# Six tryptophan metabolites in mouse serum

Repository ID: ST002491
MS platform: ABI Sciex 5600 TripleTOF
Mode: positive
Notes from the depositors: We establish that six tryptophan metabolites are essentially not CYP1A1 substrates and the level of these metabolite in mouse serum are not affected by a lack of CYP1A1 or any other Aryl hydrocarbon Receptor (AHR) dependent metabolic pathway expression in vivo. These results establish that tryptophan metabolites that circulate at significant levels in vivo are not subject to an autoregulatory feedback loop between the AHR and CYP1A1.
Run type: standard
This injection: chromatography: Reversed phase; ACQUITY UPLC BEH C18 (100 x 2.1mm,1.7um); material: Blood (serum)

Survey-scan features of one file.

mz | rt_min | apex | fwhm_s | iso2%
823.5401 | 17.31 | 3.4e3 | 21 | -
256.2631 | 17.31 | 3.0e3 | 14 | -
387.1665 | 17.31 | 2.0e3 | 57 | -
707.5389 | 17.34 | 3.0e3 | 36 | -
423.7622 | 17.34 | 2.3e3 | 17 | -
851.5850 | 17.34 | 1.7e3 | 29 | -
778.5542 | 17.38 | 3.4e3 | 12 | -
735.5627 | 17.38 | 3.0e3 | 40 | -
758.1776 | 17.38 | 2.3e3 | 10 | -
802.5900 | 17.38 | 2.3e3 | 33 | -
436.2693 | 17.38 | 1.9e3 | 24 | -
421.2613 | 17.38 | 1.9e3 | 17 | -
872.5735 | 17.38 | 1.5e3 | 12 | -
704.5681 | 17.42 | 2.0e3 | 17 | -
755.5342 | 17.42 | 1.8e3 | 17 | -
786.5922 | 17.46 | 2.5e4 | 238 | -
814.5560 | 17.46 | 3.8e3 | 21 | -
861.5113 | 17.46 | 2.8e3 | 24 | -
810.5247 | 17.46 | 2.2e3 | 19 | -
397.3863 | 17.46 | 1.6e3 | 50 | -
724.5166 | 17.46 | 1.5e3 | 17 | -
796.5864 | 17.50 | 8.8e3 | 97 | -
765.5290 | 17.50 | 5.2e3 | 21 | -
406.7482 | 17.50 | 2.3e3 | 10 | -
803.0475 | 17.50 | 2.2e3 | 14 | -
861.4928 | 17.50 | 2.1e3 | 69 | -
772.5864 | 17.54 | 2.6e4 | 216 | -
822.5472 | 17.54 | 4.4e3 | 31 | -
848.5683 | 17.54 | 4.4e3 | 12 | -
826.5838 | 17.54 | 3.2e3 | 21 | -
776.5680 | 17.54 | 3.1e3 | 12 | -
860.5001 | 17.54 | 2.5e3 | 36 | -
793.5431 | 17.54 | 2.3e3 | 21 | -
385.1727 | 17.54 | 1.9e3 | 17 | -
821.5928 | 17.58 | 6.3e3 | 64 | -
479.3335 | 17.58 | 5.4e3 | 67 | -
801.5573 | 17.58 | 4.1e3 | 19 | -
798.5662 | 17.58 | 2.3e3 | 14 | -
881.4736 | 17.58 | 1.6e3 | 19 | -
812.6047 | 17.62 | 5.1e3 | 19 | -
